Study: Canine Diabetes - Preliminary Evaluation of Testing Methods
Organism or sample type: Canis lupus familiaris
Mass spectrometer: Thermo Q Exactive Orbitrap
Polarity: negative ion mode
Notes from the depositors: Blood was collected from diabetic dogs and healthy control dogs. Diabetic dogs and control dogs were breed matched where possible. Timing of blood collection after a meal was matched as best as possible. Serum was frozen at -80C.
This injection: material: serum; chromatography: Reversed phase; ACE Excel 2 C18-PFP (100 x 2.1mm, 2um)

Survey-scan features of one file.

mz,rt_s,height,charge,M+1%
127.015,411,1.4e5,-,-
159.066,411,8.2e4,-,-
113.036,411,2.3e5,-,-
92.025,411,2.0e5,-,-
186.077,411,8.9e4,-,-
219.088,411,8.3e4,-,-
230.997,411,7.5e4,-,-
84.009,411,4.5e5,-,-
125.036,411,2.3e5,-,-
110.036,411,8.1e4,-,-
259.013,412,1.7e5,1,10
187.014,412,1.4e5,-,-
370.144,412,8.3e4,-,-
288.018,412,2.6e5,1,11
197.043,412,5.3e5,1,6
131.071,412,3.9e5,-,-
265.030,412,7.5e4,-,-
238.969,412,7.4e4,-,-
470.151,413,1.0e5,-,-
219.077,413,1.0e5,-,-
233.012,413,6.2e5,1,8
448.144,413,7.8e4,-,-
317.050,413,7.7e4,-,-
92.007,413,2.0e5,-,-
203.002,414,1.2e5,-,-
193.054,415,1.7e5,-,-
127.040,415,1.6e5,-,-
218.049,415,7.9e4,-,-
435.141,416,9.5e4,1,29
303.072,416,2.4e5,1,17
181.051,417,4.3e5,-,-
176.039,417,2.5e5,-,-
171.114,417,9.8e4,-,-
174.056,417,1.9e5,-,-
229.119,418,3.8e5,1,14
163.044,418,7.8e4,-,-
92.007,418,1.9e5,-,-
309.109,418,1.8e5,1,18
308.117,419,9.5e4,-,-
277.083,419,7.3e4,1,23
303.072,419,2.6e5,1,16
92.025,419,2.1e5,-,-
95.025,419,8.2e4,-,-
143.046,419,8.1e4,-,-
92.007,419,2.1e5,-,-
158.082,420,5.8e5,1,8
279.099,420,8.3e4,1,19
141.031,421,3.1e5,-,-
310.116,422,1.6e5,1,17
167.032,422,1.5e5,-,-
213.038,422,1.1e5,-,-
229.003,422,8.2e4,-,-
108.020,423,1.1e5,-,-
267.098,424,7.4e4,-,-
302.136,424,1.5e5,1,14
123.020,424,1.3e5,1,8
276.049,425,2.5e5,1,12
97.040,425,8.9e4,-,-
275.088,425,9.3e4,-,-
226.070,426,1.9e5,-,-
116.072,426,1.1e5,-,-
227.104,426,1.7e5,1,10
233.012,427,1.3e5,-,-
185.046,427,7.8e4,-,-
245.114,428,2.3e5,1,11
130.087,428,9.4e4,-,-
359.098,428,7.6e4,1,19
176.075,428,3.2e5,1,13
232.976,428,7.4e4,-,-
165.023,429,1.7e5,-,-
178.977,429,9.7e4,-,-
259.130,430,3.7e5,1,11
308.117,430,7.3e4,-,-
127.051,430,1.1e5,-,-
204.981,430,2.1e5,-,-
321.107,431,2.7e5,1,16
233.012,431,2.9e5,1,9
302.068,431,1.1e5,-,-
229.156,432,1.4e5,1,11
216.088,432,3.4e5,1,9
245.114,433,1.2e5,1,13
278.070,433,1.0e5,1,17
114.936,433,1.0e5,-,-
189.077,433,7.2e4,-,-
219.087,434,4.0e5,1,9
141.056,434,2.4e5,1,7
313.056,434,3.8e5,1,15
157.051,434,3.3e5,1,6
123.902,434,2.9e5,-,-
285.005,434,3.1e5,1,12
274.976,434,8.6e4,-,-
136.863,434,7.0e5,-,-
125.900,434,1.8e5,-,-
223.798,434,1.2e5,-,-
180.924,434,1.0e5,-,-
261.007,435,1.7e5,1,13
144.067,435,9.0e4,-,-
182.921,435,7.8e4,-,-
248.096,435,8.4e4,1,13
225.796,436,7.3e4,-,-
138.860,436,9.4e4,-,-
232.976,436,9.0e4,-,-
221.800,436,8.7e4,-,-
166.924,437,1.8e5,-,-
230.997,437,9.8e4,-,-
92.025,438,1.6e5,-,-
143.071,438,1.2e5,-,-
99.045,439,2.6e5,1,7
143.035,439,1.9e5,-,-
187.061,439,1.4e5,1,8
186.023,439,7.6e4,-,-
252.088,440,7.6e4,1,19
128.035,440,1.2e5,-,-
281.112,440,3.0e5,1,12
343.082,440,7.6e4,-,-
302.034,440,7.3e4,-,-
216.981,440,6.9e5,1,8
349.125,440,1.1e5,1,15
92.007,441,2.0e5,-,-
231.992,441,1.7e5,1,9
92.025,441,1.6e5,-,-
92.007,442,2.4e5,-,-
93.034,442,4.1e5,1,9
79.956,442,1.3e5,-,-
257.969,442,7.6e4,-,-
284.968,442,2.1e5,-,-
107.025,442,1.7e5,-,-
230.949,442,2.2e5,1,13
302.949,442,3.0e5,-,-
125.024,442,1.8e5,-,-
79.956,442,1.5e5,-,-
253.119,443,1.1e5,-,-
370.937,443,8.3e4,-,-
368.972,443,4.4e5,1,15
277.002,443,1.2e5,-,-
232.946,443,9.7e4,-,-
164.072,443,7.9e4,-,-
89.991,443,1.8e5,-,-
308.966,444,1.8e5,1,14
211.061,444,3.4e5,1,13
116.035,444,1.4e5,-,-
230.049,444,7.5e4,-,-
365.135,445,2.6e5,1,25
93.007,445,9.1e4,-,-
238.018,445,6.4e5,1,12
96.960,445,3.1e5,-,-
109.041,445,2.2e5,-,-
164.836,445,1.8e5,-,-
136.052,445,1.7e5,-,-
176.064,445,1.5e5,-,-
325.036,445,1.1e5,-,-
124.041,445,8.8e4,-,-
113.061,446,9.2e4,-,-
258.042,446,8.1e4,-,-
219.088,446,7.3e4,-,-
187.014,446,2.7e5,1,7
230.997,446,1.9e5,-,-
327.001,446,9.8e4,-,-
227.104,446,9.1e4,-,-
241.084,446,7.6e4,-,-
131.071,446,6.6e5,1,7
259.013,446,3.8e5,-,-
217.018,446,1.9e5,-,-
110.025,446,1.8e5,-,-
329.122,446,9.4e4,-,-
281.100,446,8.1e4,-,-
186.077,446,1.3e5,1,6
265.031,447,1.4e5,-,-
204.981,447,1.0e5,-,-
151.040,447,3.4e5,-,-
203.997,448,1.4e5,-,-
221.093,448,1.2e5,-,-
239.009,448,2.3e5,1,11
204.030,448,2.3e5,1,12
311.008,448,2.2e5,1,13
385.090,448,9.7e4,-,-
199.061,448,8.1e4,-,-
299.071,448,1.8e5,1,15
317.025,448,1.3e5,1,15
247.028,448,1.1e5,-,-
293.028,448,9.2e4,-,-
135.045,448,8.8e4,-,-
163.040,448,8.3e4,-,-
230.103,449,1.4e5,-,-
217.028,449,7.5e4,-,-
154.015,449,1.1e5,-,-
202.108,449,1.4e5,1,9
175.959,449,1.4e5,-,-
164.927,451,5.5e5,-,-
295.091,451,1.3e5,1,12
178.949,451,9.7e4,-,-
172.077,451,8.7e4,-,-
216.067,451,1.5e5,-,-
411.127,451,1.4e5,1,17
262.072,451,8.4e4,-,-
242.050,451,8.1e4,-,-
230.997,452,4.1e5,1,8
208.062,452,1.6e5,-,-
244.976,452,1.1e5,1,8
145.051,452,2.3e5,1,6
